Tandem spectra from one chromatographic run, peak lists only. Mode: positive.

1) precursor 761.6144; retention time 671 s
#Product m/z, RelativeIntensity
181.1232, 85
183.1362, 100
184.9597, 85
195.0052, 146
197.1158, 111
230.1986, 97
297.1468, 101
335.2089, 105
451.3463, 98
623.4098, 89
673.5395, 93
758.2385, 130
759.5732, 210
761.6257, 999

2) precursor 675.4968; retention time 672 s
#Product m/z, RelativeIntensity
115.9618, 85
129.0715, 104
156.9785, 92
227.9832, 95
279.1189, 999
280.1218, 190
378.3152, 85
397.1443, 91
483.3282, 89
548.1667, 91
588.3558, 95
655.5437, 113
672.4582, 124
673.5347, 140

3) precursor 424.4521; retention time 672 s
#Product m/z, RelativeIntensity
101.1149, 69
113.9992, 75
123.1118, 115
158.1642, 80
169.0506, 96
170.9946, 75
174.0810, 87
195.1263, 85
248.2014, 87
320.9831, 80
352.4057, 91
377.9848, 90
378.0199, 65
424.4486, 999

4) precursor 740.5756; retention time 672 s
#Product m/z, RelativeIntensity
136.0381, 299
137.0967, 182
159.0990, 153
236.1503, 274
279.1190, 157
299.0532, 184
344.2464, 163
422.3900, 155
429.3160, 232
483.3438, 153
509.2415, 182
736.6507, 163
737.4700, 186
740.5860, 999

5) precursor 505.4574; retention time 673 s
#Product m/z, RelativeIntensity
112.1182, 60
117.9593, 61
137.0809, 57
389.1655, 47
425.9876, 76
441.1776, 46
457.2718, 35
467.0252, 79
474.2943, 42
485.4067, 47
502.3991, 39
503.2870, 151
503.4652, 60
505.4553, 999

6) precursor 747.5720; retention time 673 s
#Product m/z, RelativeIntensity
97.0666, 52
195.0098, 58
339.2600, 56
362.3407, 54
459.2982, 69
521.3126, 141
633.4343, 310
634.4408, 136
635.4500, 139
636.4672, 64
644.5490, 54
744.5953, 56
745.5547, 999
747.5698, 972

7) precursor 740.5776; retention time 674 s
#Product m/z, RelativeIntensity
95.0924, 122
136.0410, 418
141.0540, 187
179.1491, 128
239.0585, 120
433.3315, 118
446.1824, 147
458.3252, 191
599.5131, 142
722.5354, 182
737.5328, 157
737.6075, 125
738.6987, 139
740.5751, 999

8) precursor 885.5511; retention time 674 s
#Product m/z, RelativeIntensity
107.0527, 181
217.0049, 103
409.2284, 100
435.2754, 100
437.0234, 84
461.2249, 90
518.2230, 103
575.2626, 237
607.2740, 93
671.5605, 93
725.8329, 93
749.2653, 90
842.4701, 81
885.5490, 999

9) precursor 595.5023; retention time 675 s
#Product m/z, RelativeIntensity
137.1270, 128
170.0997, 121
172.9933, 112
178.1162, 114
207.1239, 134
317.2039, 999
336.3305, 177
378.1841, 122
419.1942, 121
429.2592, 122
536.3563, 125
592.5131, 150
593.3902, 163
595.4993, 118

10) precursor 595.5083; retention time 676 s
#Product m/z, RelativeIntensity
178.1203, 79
191.1812, 123
297.1353, 99
317.2139, 999
318.2144, 270
332.2812, 112
364.3624, 93
425.1689, 98
495.3449, 105
550.9969, 105
592.3561, 88
592.5037, 91
593.5092, 127
595.5165, 199

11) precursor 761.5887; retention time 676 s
#Product m/z, RelativeIntensity
185.1358, 178
325.1741, 185
347.2203, 293
369.1380, 147
521.3660, 153
690.6016, 999
690.8315, 145
691.6008, 875
692.6054, 282
713.5818, 151
717.4644, 147
759.5833, 347
759.7239, 155
761.5854, 643

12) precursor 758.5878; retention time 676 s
#Product m/z, RelativeIntensity
153.1259, 112
184.0734, 123
190.1344, 116
351.2002, 95
661.4971, 96
663.5558, 108
690.5973, 999
691.6051, 648
692.6035, 145
701.5732, 125
755.5815, 106
756.4960, 100
756.5931, 112
758.5845, 106

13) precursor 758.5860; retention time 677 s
#Product m/z, RelativeIntensity
164.0099, 45
184.0700, 72
195.0031, 180
262.2407, 45
488.1256, 46
505.3069, 49
690.6047, 999
691.6053, 515
692.6044, 149
693.6091, 84
713.5908, 51
754.5089, 47
756.4897, 72
756.6129, 76

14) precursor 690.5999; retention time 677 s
#Product m/z, RelativeIntensity
367.2190, 137
397.3759, 164
402.3335, 148
426.9016, 137
471.2773, 129
496.3852, 197
573.4750, 130
614.5488, 122
652.0615, 127
657.2379, 123
666.7705, 162
687.5849, 196
688.5975, 132
690.5997, 999

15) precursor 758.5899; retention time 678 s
#Product m/z, RelativeIntensity
118.0270, 61
135.0797, 56
184.0722, 76
199.0909, 58
249.1515, 71
299.1946, 83
325.1930, 71
409.3049, 62
690.5988, 999
691.5956, 612
692.6144, 133
755.4741, 56
755.5808, 74
758.5969, 76

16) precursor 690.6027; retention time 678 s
#Product m/z, RelativeIntensity
125.0988, 177
168.0030, 118
183.0694, 98
249.1580, 99
334.9227, 119
412.3604, 99
413.2988, 95
413.3878, 102
428.2210, 94
575.5125, 154
622.0462, 95
687.5529, 192
688.5629, 142
690.6076, 999

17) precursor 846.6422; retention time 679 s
#Product m/z, RelativeIntensity
111.1192, 63
115.9602, 79
249.9919, 72
274.0161, 66
394.1553, 76
521.3193, 98
735.4987, 69
776.6423, 82
815.0331, 70
843.4444, 94
843.5681, 67
844.0643, 86
844.4533, 118
846.6391, 999

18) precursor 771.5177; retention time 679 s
#Product m/z, RelativeIntensity
102.1286, 121
150.0203, 91
175.1412, 88
195.0038, 999
196.0058, 180
207.0098, 139
271.2346, 101
350.2338, 110
470.2513, 103
578.5189, 114
617.5039, 119
659.4897, 91
681.3634, 101
700.5900, 92

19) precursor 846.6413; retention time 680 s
#Product m/z, RelativeIntensity
197.1292, 114
244.1095, 122
305.2165, 159
419.2183, 113
604.4555, 152
738.6910, 124
822.2451, 135
822.9088, 114
842.4923, 145
843.4802, 176
844.4855, 128
844.6510, 114
845.0460, 172
846.6474, 999

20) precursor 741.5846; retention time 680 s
#Product m/z, RelativeIntensity
159.0758, 165
164.0117, 304
176.9888, 243
203.1823, 193
246.1775, 181
316.1961, 157
319.2292, 704
330.1636, 165
347.1975, 199
571.4960, 171
738.4001, 233
739.5650, 324
739.6173, 247
741.5777, 999

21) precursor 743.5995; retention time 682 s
#Product m/z, RelativeIntensity
107.0851, 132
123.1232, 164
255.2107, 147
291.1524, 118
319.2182, 245
333.1853, 135
489.3721, 113
538.9872, 132
633.4240, 132
725.5747, 125
741.4313, 180
741.5749, 425
741.6269, 163
743.5948, 999

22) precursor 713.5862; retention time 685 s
#Product m/z, RelativeIntensity
137.0534, 175
151.1474, 199
199.1531, 245
293.2068, 164
317.2080, 999
318.2241, 295
333.2114, 219
339.2911, 161
461.2893, 235
508.2872, 243
643.5198, 375
695.6382, 168
711.4122, 164
713.5881, 706

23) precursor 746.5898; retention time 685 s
#Product m/z, RelativeIntensity
176.9932, 97
321.2455, 157
322.2619, 149
399.2209, 98
491.3151, 108
590.3054, 99
678.5994, 999
679.6149, 370
683.9355, 93
743.5963, 226
744.5349, 155
744.5833, 125
744.6198, 143
746.5806, 106

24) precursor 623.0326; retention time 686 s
#Product m/z, RelativeIntensity
213.0433, 136
352.9370, 166
413.9745, 169
457.9842, 158
475.9970, 462
477.9913, 630
535.0109, 136
540.0078, 999
540.0787, 160
542.0232, 152
558.0311, 131
616.1235, 120
621.3661, 224
623.0264, 853

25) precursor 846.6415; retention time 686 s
#Product m/z, RelativeIntensity
208.1014, 107
270.1349, 95
289.1083, 79
339.1438, 92
441.3228, 78
604.4667, 102
678.5861, 169
735.5016, 135
780.5803, 166
842.4474, 128
843.4276, 124
844.4379, 123
844.5417, 82
846.6478, 999

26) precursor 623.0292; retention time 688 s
#Product m/z, RelativeIntensity
205.1064, 181
208.9697, 222
289.9409, 252
393.9807, 257
413.9757, 266
456.0019, 356
457.9837, 200
475.9917, 591
477.9984, 386
540.0068, 976
541.0040, 479
558.0187, 456
620.5176, 188
623.0267, 999

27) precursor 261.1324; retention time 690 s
#Product m/z, RelativeIntensity
102.9553, 162
136.0991, 147
140.0545, 234
151.0346, 139
155.8814, 108
184.1049, 96
204.8695, 119
218.1359, 88
261.1286, 999

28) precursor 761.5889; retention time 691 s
#Product m/z, RelativeIntensity
135.0635, 140
158.9912, 140
162.9819, 120
211.0997, 163
223.1502, 120
319.2290, 124
506.2890, 116
649.4442, 139
697.5388, 122
742.9899, 144
758.6116, 326
759.4401, 170
759.5757, 346
761.5848, 999

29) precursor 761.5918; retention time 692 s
#Product m/z, RelativeIntensity
184.0725, 119
211.0932, 204
224.0121, 93
320.2326, 93
349.2625, 85
371.2359, 119
443.2272, 101
498.3901, 118
506.3607, 108
556.9650, 97
607.4752, 135
759.4662, 107
759.5853, 148
761.5952, 999

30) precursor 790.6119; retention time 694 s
#Product m/z, RelativeIntensity
146.0230, 19
176.1560, 18
271.2739, 18
395.2379, 21
402.2650, 19
420.2663, 171
437.1846, 19
722.4564, 18
722.6242, 999
723.6277, 533
724.6261, 132
728.5178, 22
787.5051, 25
788.5549, 19

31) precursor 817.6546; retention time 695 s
#Product m/z, RelativeIntensity
220.1789, 135
339.1996, 142
377.2133, 135
404.1989, 142
535.0082, 170
735.9099, 163
747.6182, 238
749.6012, 156
814.4117, 300
814.5643, 137
815.4399, 160
815.5424, 220
815.6227, 139
817.6545, 999

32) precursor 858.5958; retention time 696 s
#Product m/z, RelativeIntensity
105.0725, 128
120.9923, 89
209.1353, 80
282.2898, 74
591.0460, 105
593.3246, 78
722.6244, 999
723.6382, 337
724.6315, 161
726.5208, 79
798.5651, 77
801.5721, 78
812.6639, 74
855.6171, 97

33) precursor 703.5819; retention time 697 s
#Product m/z, RelativeIntensity
95.0807, 39
145.1054, 39
151.1471, 40
264.2705, 119
282.2847, 316
283.2823, 96
300.2956, 109
340.2933, 63
416.3304, 42
664.6292, 59
682.6660, 43
683.6525, 69
700.6539, 48
703.5900, 999

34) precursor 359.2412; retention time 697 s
#Product m/z, RelativeIntensity
116.9756, 165
167.9950, 149
208.0004, 90
255.1561, 170
274.9944, 119
315.1830, 115
357.2169, 105
359.2420, 999

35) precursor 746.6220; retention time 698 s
#Product m/z, RelativeIntensity
117.9522, 136
191.1887, 135
203.1063, 135
323.2183, 154
325.1519, 149
351.2227, 209
353.2309, 276
520.9729, 140
680.5079, 143
709.3771, 344
709.6469, 130
743.5181, 233
744.8358, 180
746.6310, 999

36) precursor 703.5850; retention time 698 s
#Product m/z, RelativeIntensity
97.0971, 41
252.2735, 43
264.2715, 80
265.2554, 46
265.2813, 40
282.2795, 169
283.2868, 84
297.1713, 52
300.2973, 39
664.6578, 69
682.6486, 43
683.6125, 46
700.6526, 36
703.5845, 999

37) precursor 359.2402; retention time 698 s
#Product m/z, RelativeIntensity
129.1024, 124
173.0962, 86
251.0805, 55
333.1536, 76
357.2481, 62
359.2430, 999

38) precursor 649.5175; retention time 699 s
#Product m/z, RelativeIntensity
135.0999, 100
167.9968, 141
201.0177, 98
225.1096, 163
237.2224, 122
253.1431, 999
285.0486, 165
347.1835, 118
476.4386, 104
519.3255, 133
646.5228, 175
647.4785, 149
647.5396, 182
649.5129, 597

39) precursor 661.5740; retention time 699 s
#Product m/z, RelativeIntensity
209.0652, 87
229.0460, 60
243.1349, 111
245.0436, 76
322.2404, 90
338.1292, 120
407.1837, 64
568.4750, 97
602.2878, 87
603.4046, 69
659.5179, 237
659.5970, 74
659.6254, 80
661.5762, 999

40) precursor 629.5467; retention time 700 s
#Product m/z, RelativeIntensity
123.1250, 112
146.1259, 168
251.1098, 107
264.0331, 100
300.0717, 113
315.1867, 140
316.1831, 103
351.2528, 999
351.4275, 92
352.2213, 105
352.2568, 356
494.1534, 101
626.5669, 93
627.0311, 117

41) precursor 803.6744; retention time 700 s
#Product m/z, RelativeIntensity
195.0034, 74
230.0320, 69
320.0822, 65
424.3753, 57
619.4622, 55
713.3412, 65
732.6093, 55
734.6723, 139
735.6883, 125
736.5732, 77
755.5562, 51
800.6388, 57
801.6572, 60
803.6644, 999

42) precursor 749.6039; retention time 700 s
#Product m/z, RelativeIntensity
119.9552, 136
177.1223, 116
351.2221, 151
353.2305, 469
706.5773, 133
709.3813, 999
710.3917, 602
711.4063, 213
715.5549, 149
745.8821, 125
746.6213, 267
747.5889, 299
747.6402, 324
749.6080, 222

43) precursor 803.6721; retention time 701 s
#Product m/z, RelativeIntensity
98.0983, 46
152.9797, 46
184.0738, 45
221.1155, 49
341.1856, 60
361.1674, 67
478.5371, 56
628.3502, 46
734.6628, 131
735.6694, 98
736.6815, 70
800.6136, 88
801.6602, 50
803.6671, 999

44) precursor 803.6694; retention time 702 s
#Product m/z, RelativeIntensity
198.9780, 56
216.0224, 42
282.0518, 41
342.2136, 47
353.0982, 47
374.2181, 43
414.2139, 59
460.3999, 43
478.3065, 53
734.6687, 170
735.6692, 47
738.0726, 45
799.6132, 62
803.6707, 999

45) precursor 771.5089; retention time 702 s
#Product m/z, RelativeIntensity
184.0765, 194
195.0051, 999
205.1969, 250
217.1954, 194
269.7959, 165
377.2641, 190
578.5421, 169
603.5386, 180
704.6157, 934
705.5012, 186
705.6061, 268
706.6183, 216
753.6064, 212
769.5745, 200

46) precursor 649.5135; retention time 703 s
#Product m/z, RelativeIntensity
167.9905, 93
185.0817, 93
253.0956, 98
253.1400, 999
254.1413, 110
315.1530, 152
487.8943, 93
521.3882, 117
584.4991, 114
628.4180, 186
646.4505, 169
647.4331, 176
647.4793, 157
649.5156, 827

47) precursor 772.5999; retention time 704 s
#Product m/z, RelativeIntensity
115.9597, 125
172.1287, 180
175.1458, 99
184.0789, 313
195.0059, 999
258.1125, 108
303.0851, 122
577.5242, 151
640.2357, 157
703.5361, 118
704.6132, 386
705.6047, 148
706.6022, 102
723.5148, 102

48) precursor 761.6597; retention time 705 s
#Product m/z, RelativeIntensity
123.1164, 131
281.0555, 427
299.0608, 188
311.2209, 219
321.2324, 146
341.0249, 127
350.2445, 140
355.0658, 156
359.0252, 242
429.0911, 173
641.4152, 141
757.5959, 159
759.5936, 340
761.6599, 999

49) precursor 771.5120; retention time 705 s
#Product m/z, RelativeIntensity
172.0244, 115
176.9850, 131
184.0736, 108
195.0023, 999
198.9691, 120
366.2284, 124
397.4052, 110
477.2528, 111
575.5176, 121
703.5571, 139
713.4289, 118
725.4528, 120
768.2539, 134
769.6130, 137

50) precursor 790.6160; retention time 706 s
#Product m/z, RelativeIntensity
173.0298, 176
198.9769, 99
265.1418, 99
420.2748, 193
436.2376, 119
519.1724, 117
523.2991, 105
722.5701, 120
722.6221, 999
723.5209, 121
723.6380, 375
743.7897, 136
787.6328, 175
788.6215, 200

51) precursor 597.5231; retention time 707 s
#Product m/z, RelativeIntensity
192.9636, 105
202.8466, 126
216.1870, 81
319.2259, 999
320.2229, 170
362.2357, 78
400.0452, 100
434.3321, 105
509.3066, 77
533.4423, 78
534.4819, 92
594.3791, 81
594.5994, 168
597.5245, 116

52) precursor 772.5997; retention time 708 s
#Product m/z, RelativeIntensity
169.0829, 66
176.9957, 80
195.0025, 506
360.2502, 61
435.2250, 62
463.3199, 63
578.5151, 63
612.4930, 71
704.6180, 999
705.6243, 277
706.6223, 84
769.4789, 94
770.5114, 75
772.5932, 94

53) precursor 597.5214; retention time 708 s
#Product m/z, RelativeIntensity
99.0477, 238
173.0764, 97
280.9426, 81
303.0365, 109
319.1145, 105
319.2273, 999
320.2365, 212
321.2362, 130
411.3508, 87
429.3893, 74
431.3555, 83
525.2840, 68
550.3717, 97
553.4421, 168

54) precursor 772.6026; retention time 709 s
#Product m/z, RelativeIntensity
135.1171, 88
184.0724, 83
195.0043, 378
241.2207, 63
292.0825, 61
337.2363, 51
381.2578, 53
461.2096, 56
577.5132, 82
599.4973, 68
704.5204, 99
704.6140, 999
705.6187, 646
706.6220, 167

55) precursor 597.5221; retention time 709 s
#Product m/z, RelativeIntensity
117.9616, 90
166.1656, 159
234.0404, 136
241.0902, 154
287.1465, 129
317.1710, 83
319.2245, 999
319.3229, 190
320.2327, 721
355.2463, 109
512.0342, 129
536.5303, 83
595.5361, 114
595.6130, 90

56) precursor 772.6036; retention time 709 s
#Product m/z, RelativeIntensity
173.0936, 20
184.0728, 22
187.1485, 20
195.0037, 167
559.2514, 22
577.5130, 39
704.5170, 39
704.6144, 999
705.6202, 374
706.6158, 78
726.5897, 37
727.4094, 20
728.5952, 23
770.5887, 22

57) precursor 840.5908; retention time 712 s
#Product m/z, RelativeIntensity
130.1208, 149
181.1336, 155
237.1863, 147
436.3362, 137
441.2352, 141
476.2972, 114
556.9362, 160
615.4949, 121
704.6146, 999
705.6032, 512
706.6204, 147
745.5397, 110
837.5062, 106
838.5662, 235

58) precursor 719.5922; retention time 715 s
#Product m/z, RelativeIntensity
151.8192, 165
153.1279, 190
212.1547, 175
381.2864, 169
419.3008, 175
461.2050, 323
463.3485, 321
464.3553, 285
611.8585, 213
677.0134, 165
717.3798, 182
717.4349, 270
717.5880, 382
719.5872, 999

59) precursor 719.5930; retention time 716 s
#Product m/z, RelativeIntensity
167.0704, 70
251.1670, 62
309.1991, 68
461.2020, 81
463.3253, 77
463.3624, 202
463.4100, 87
464.3526, 163
465.3318, 77
466.3411, 72
505.4522, 69
717.5779, 123
717.6396, 170
719.5935, 999

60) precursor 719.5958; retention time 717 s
#Product m/z, RelativeIntensity
245.2222, 83
413.3053, 67
463.3203, 92
463.3605, 336
494.4478, 78
563.3718, 72
621.4747, 79
682.0267, 73
701.5652, 87
717.4016, 122
717.4463, 151
717.5546, 219
717.6295, 215
719.5920, 999

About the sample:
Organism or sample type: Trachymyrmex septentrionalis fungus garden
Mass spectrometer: maXis
Material: fungus garden
Method: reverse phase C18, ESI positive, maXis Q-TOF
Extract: dichloromethane-methanol 2:1
Latitude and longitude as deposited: 34.92 N, 79.35 W
Title: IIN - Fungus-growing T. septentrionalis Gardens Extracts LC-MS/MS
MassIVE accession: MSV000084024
